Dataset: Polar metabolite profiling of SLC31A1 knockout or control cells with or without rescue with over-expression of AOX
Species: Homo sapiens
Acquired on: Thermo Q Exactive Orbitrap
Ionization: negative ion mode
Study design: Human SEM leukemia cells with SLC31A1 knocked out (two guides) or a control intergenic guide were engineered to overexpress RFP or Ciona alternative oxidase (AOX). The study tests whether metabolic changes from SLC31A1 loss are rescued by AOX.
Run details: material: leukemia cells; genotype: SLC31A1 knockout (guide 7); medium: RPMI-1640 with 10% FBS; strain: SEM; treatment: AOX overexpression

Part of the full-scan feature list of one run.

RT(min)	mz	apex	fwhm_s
7.26	149.046	7.5e5	24
7.26	170.994	4.5e5	27
7.26	71.014	3.7e5	7
7.26	220.035	2.8e5	9
7.26	144.030	2.2e5	66
7.26	425.058	2.2e5	17
7.26	105.023	2.1e5	9
7.26	121.041	1.9e5	45
7.26	258.034	1.9e5	16
7.26	127.040	1.6e5	43
7.26	426.080	1.0e5	10
7.26	215.068	9.7e4	6
7.26	139.040	8.2e4	7
7.26	189.091	8.1e4	10
7.26	495.100	8.0e4	9
7.26	122.007	8.0e4	7
7.26	269.030	7.5e4	6
7.28	586.994	4.9e5	4
7.28	276.988	3.1e5	4
7.29	135.030	9.5e5	25
7.29	193.036	3.8e5	40
7.29	182.094	2.9e5	18
7.29	154.004	1.8e5	9
7.29	197.996	1.4e5	7
7.29	136.994	9.7e4	10
7.29	195.030	9.1e4	7
7.29	185.046	8.8e4	21
7.29	280.984	7.5e4	7
7.31	531.117	8.1e5	15
7.31	475.091	1.3e5	24
7.31	449.057	9.8e4	13
7.31	206.031	1.5e6	28
7.31	374.079	4.3e5	15
7.31	476.086	3.4e5	13
7.31	479.085	3.3e5	24
7.31	256.237	1.3e5	55
7.31	251.041	1.3e5	21
7.31	101.061	1.0e5	6
7.31	129.092	9.1e4	12
7.31	225.004	8.9e4	7
7.34	259.046	7.9e5	44
7.34	215.020	5.4e5	36
7.34	320.044	3.9e5	10
7.34	330.047	3.5e5	24
7.34	376.078	2.7e5	15
7.34	219.176	2.4e5	49
7.34	369.003	2.4e5	52
7.34	127.999	1.8e5	39
7.34	575.109	1.7e5	18
7.34	145.051	1.5e5	36
7.34	148.033	1.5e5	51
7.34	784.155	1.3e5	13
7.34	367.989	1.3e5	16
7.34	407.064	1.2e5	16
7.34	242.177	9.7e4	39
7.34	168.013	9.1e4	16
7.34	167.035	8.6e4	7
7.36	625.952	1.2e5	6
7.36	303.975	1.5e6	4
7.36	260.993	1.2e6	3
7.36	586.993	8.2e5	3
7.36	228.013	7.5e5	3
7.36	261.980	7.2e5	4
7.36	232.974	5.6e5	3
7.36	164.989	5.4e5	40
7.36	275.014	5.2e5	3
7.36	426.938	4.7e5	4
7.36	362.993	4.4e5	5
7.36	102.020	3.7e5	89
7.36	135.986	3.7e5	6
7.36	395.174	3.5e5	6
7.36	398.958	2.9e5	4
7.36	321.986	2.6e5	3
7.36	199.991	2.4e5	28
7.36	108.004	2.4e5	60
7.36	323.044	2.4e5	20
7.36	154.003	2.3e5	15
7.36	416.947	2.3e5	3
7.36	197.995	2.0e5	15
7.36	151.994	1.8e5	9
7.36	197.977	1.8e5	28
7.36	584.977	1.7e5	4
7.36	171.139	1.6e5	52
7.36	198.986	1.4e5	40
7.36	129.031	1.1e5	19
7.36	263.058	1.0e5	9
7.36	391.573	9.8e4	6
7.36	398.058	9.8e4	19
7.36	156.996	8.7e4	9
7.36	653.005	7.9e4	4
7.36	241.218	7.8e4	7
7.39	165.020	3.6e5	52
7.39	161.036	1.7e5	61
7.41	474.087	1.3e5	19
7.41	172.026	6.7e5	26
7.41	229.036	2.7e5	16
7.41	325.999	1.9e5	17
7.41	251.998	1.1e5	15
7.41	156.030	8.7e4	6
7.41	171.067	7.6e4	11
7.44	162.041	7.2e5	39
7.44	183.000	4.0e5	42
7.44	364.053	1.9e5	18
7.44	183.041	1.0e5	15
7.44	84.009	9.3e4	17
7.44	122.007	9.2e4	15
7.44	124.040	8.7e4	15
7.44	112.012	8.3e4	15
7.46	593.119	1.2e5	22
7.46	137.025	1.6e5	26
7.46	118.015	1.3e5	46
7.46	341.975	1.3e5	18
7.46	87.045	1.1e5	21
7.46	151.996	1.0e5	8
7.46	304.049	1.0e5	12
7.46	193.024	9.4e4	12
7.46	129.092	9.4e4	15
7.46	207.034	8.3e4	8
7.46	169.008	7.9e4	8
7.49	86.025	3.0e5	54
7.49	218.031	2.3e5	30
7.49	401.057	2.1e5	36
7.49	403.062	2.1e5	15
7.49	166.055	1.7e5	45
7.49	153.991	1.6e5	24
7.49	199.171	1.5e5	24
7.49	445.100	1.4e5	27
7.49	405.086	1.3e5	6
7.49	347.062	1.2e5	22
7.49	301.057	1.2e5	21
7.49	571.077	1.0e5	14
7.49	125.002	9.6e4	16
7.49	437.075	9.1e4	27
7.49	176.020	7.8e4	14
7.51	382.064	2.5e5	18
7.51	270.946	1.3e5	8
7.51	80.965	1.3e6	39
7.51	112.988	5.6e5	17
7.51	324.066	3.6e5	27
7.51	74.025	2.0e5	58
7.51	331.049	1.8e5	42
7.51	197.996	1.6e5	20
7.51	272.944	1.4e5	8
7.51	109.029	9.3e4	15
7.51	381.032	8.7e4	6
7.51	405.048	8.6e4	8
7.51	505.065	8.5e4	19
7.53	381.079	9.1e4	21
7.54	76.970	3.9e5	39
7.54	91.022	3.6e5	36
7.54	189.052	2.1e5	33
7.54	93.035	1.8e5	36
7.54	154.004	1.5e5	18
7.54	275.002	1.2e5	24
7.54	135.945	8.8e4	14
7.54	366.971	7.8e4	8
7.54	388.089	7.8e4	23
7.54	153.946	7.6e4	6
7.56	95.980	2.2e5	37
7.56	262.057	1.8e5	21
7.56	375.057	1.7e5	23
7.56	171.103	1.1e5	24
7.56	101.061	7.9e4	17
7.56	156.996	7.5e4	6
7.59	272.089	3.3e5	15
7.59	192.040	1.2e5	18
7.59	151.996	1.1e5	9
7.59	171.041	8.6e4	11
7.59	139.005	8.0e4	6
7.59	305.069	7.9e4	11
7.61	258.986	5.7e5	3
7.61	307.989	4.3e5	3
7.61	395.020	1.9e5	6
7.61	303.976	8.5e4	6
7.61	398.961	7.7e4	5
7.61	433.081	1.4e6	12
7.61	381.049	8.6e5	14
7.61	362.042	5.6e5	12
7.61	276.041	4.6e5	14
7.61	319.067	4.4e5	23
7.61	362.055	4.4e5	14
7.61	378.050	3.6e5	11
7.61	432.084	3.5e5	12
7.61	477.070	3.2e5	16
7.61	419.085	2.8e5	30
7.61	495.081	2.6e5	8
7.61	425.095	2.1e5	25
7.61	179.056	1.8e5	34
7.61	229.959	1.7e5	12
7.61	380.065	1.6e5	14
7.61	449.075	1.6e5	18
7.61	234.062	1.5e5	15
7.61	377.054	1.4e5	14
7.61	465.070	1.4e5	14
7.61	333.083	1.4e5	43
7.61	390.049	1.3e5	18
7.61	351.075	1.3e5	14
7.61	362.079	1.3e5	9
7.61	360.095	1.1e5	6
7.61	345.028	1.1e5	14
